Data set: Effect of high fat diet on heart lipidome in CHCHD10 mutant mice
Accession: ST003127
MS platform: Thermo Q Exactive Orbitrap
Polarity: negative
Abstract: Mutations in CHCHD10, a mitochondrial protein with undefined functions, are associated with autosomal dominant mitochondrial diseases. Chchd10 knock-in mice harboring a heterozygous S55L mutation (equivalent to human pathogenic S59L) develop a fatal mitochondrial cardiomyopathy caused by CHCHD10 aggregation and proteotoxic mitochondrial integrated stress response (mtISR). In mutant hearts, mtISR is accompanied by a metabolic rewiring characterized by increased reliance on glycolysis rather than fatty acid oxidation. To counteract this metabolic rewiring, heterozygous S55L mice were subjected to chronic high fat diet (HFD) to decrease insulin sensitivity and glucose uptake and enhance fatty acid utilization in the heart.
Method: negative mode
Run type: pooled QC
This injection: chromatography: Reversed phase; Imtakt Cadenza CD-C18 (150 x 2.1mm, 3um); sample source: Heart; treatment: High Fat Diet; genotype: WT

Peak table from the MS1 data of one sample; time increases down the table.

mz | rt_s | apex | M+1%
599.3199 | 384 | 4.3e5 | 33
947.6106 | 384 | 3.4e5 | 58
1041.6134 | 384 | 2.1e5 | 67
593.2061 | 384 | 1.2e5 | -
643.2721 | 384 | 1.1e5 | -
553.2293 | 384 | 9.5e4 | -
905.5640 | 385 | 7.1e5 | 38
552.2032 | 385 | 4.8e5 | -
927.5456 | 385 | 3.4e5 | 36
687.3060 | 385 | 1.3e5 | -
713.3517 | 385 | 1.1e5 | -
634.2435 | 385 | 9.8e4 | -
1109.6017 | 385 | 8.9e4 | -
665.3605 | 385 | 7.7e5 | 36
550.2556 | 385 | 3.6e5 | 28
588.2531 | 385 | 3.5e5 | 28
582.2362 | 385 | 2.2e5 | -
536.2386 | 385 | 2.0e5 | -
572.2371 | 385 | 1.9e5 | 32
1072.6040 | 385 | 1.2e5 | -
605.2442 | 385 | 9.9e4 | -
597.2010 | 385 | 8.2e4 | -
604.2270 | 386 | 1.2e5 | -
556.3020 | 386 | 9.9e4 | -
537.2562 | 386 | 5.1e5 | 32
510.2368 | 386 | 1.6e5 | -
656.2409 | 386 | 9.1e4 | -
347.0396 | 387 | 1.1e5 | -
650.2230 | 387 | 9.3e4 | -
319.2276 | 387 | 1.2e5 | -
363.2152 | 388 | 8.5e4 | -
409.3071 | 389 | 1.0e5 | -
664.4193 | 389 | 1.0e5 | -
621.3116 | 390 | 4.0e5 | -
393.2412 | 390 | 3.3e5 | 26
938.6238 | 390 | 3.1e5 | 61
960.6046 | 390 | 2.1e5 | 44
584.3576 | 390 | 1.7e5 | -
571.3190 | 390 | 1.3e5 | -
637.2874 | 390 | 1.0e5 | -
582.3409 | 390 | 9.0e4 | -
583.3148 | 390 | 3.7e5 | 34
569.2977 | 390 | 2.2e5 | -
543.2960 | 390 | 1.7e5 | 34
1013.7292 | 390 | 8.9e4 | -
531.3471 | 391 | 2.3e5 | -
671.3039 | 391 | 1.7e5 | -
489.2771 | 391 | 1.7e5 | 40
483.3250 | 391 | 9.6e4 | -
971.6828 | 392 | 8.5e5 | 50
447.0919 | 392 | 8.0e5 | 24
585.2627 | 392 | 6.7e5 | 29
570.3159 | 392 | 5.6e5 | -
401.0862 | 392 | 5.5e5 | 24
993.6645 | 392 | 4.0e5 | 49
1006.6862 | 392 | 3.4e5 | 43
574.3164 | 392 | 2.5e5 | -
329.0468 | 392 | 2.4e5 | -
552.3186 | 392 | 1.2e5 | -
970.6767 | 392 | 1.1e5 | -
604.2381 | 392 | 1.0e5 | -
986.6206 | 393 | 6.2e5 | 56
615.2954 | 393 | 2.3e5 | -
605.2967 | 393 | 2.0e5 | -
931.5793 | 393 | 1.7e5 | 43
1054.6068 | 393 | 1.2e5 | -
568.2610 | 393 | 1.2e5 | -
1002.5944 | 393 | 1.2e5 | -
615.2718 | 393 | 1.2e5 | -
1071.5983 | 393 | 8.4e4 | -
578.2186 | 393 | 7.8e5 | -
576.2711 | 393 | 4.6e5 | 30
979.5763 | 393 | 4.5e5 | 56
999.6414 | 393 | 2.4e5 | 56
598.2524 | 393 | 2.1e5 | -
626.2654 | 393 | 1.5e5 | -
619.2215 | 393 | 1.5e5 | 51
1084.5967 | 393 | 1.3e5 | -
963.6313 | 393 | 1.3e5 | -
682.2556 | 393 | 1.1e5 | -
504.3092 | 394 | 4.1e5 | 26
608.2522 | 394 | 3.2e5 | -
536.2526 | 394 | 1.9e5 | -
676.2386 | 394 | 1.6e5 | -
626.2243 | 394 | 1.0e5 | -
1473.9678 | 394 | 9.4e4 | -
1065.9931 | 394 | 8.7e4 | -
563.2721 | 394 | 5.5e5 | 28
614.2684 | 394 | 3.7e5 | -
630.2421 | 394 | 1.3e5 | -
281.2480 | 394 | 1.2e5 | -
1047.5629 | 394 | 9.4e4 | -
579.2212 | 395 | 2.5e5 | 53
562.2543 | 395 | 2.4e5 | -
1107.6480 | 395 | 2.0e5 | 51
1085.6655 | 395 | 1.9e5 | 47
579.2447 | 395 | 9.1e4 | -
1100.6030 | 396 | 3.9e5 | 65
231.9314 | 396 | 3.5e5 | -
1078.6162 | 396 | 3.2e5 | 60
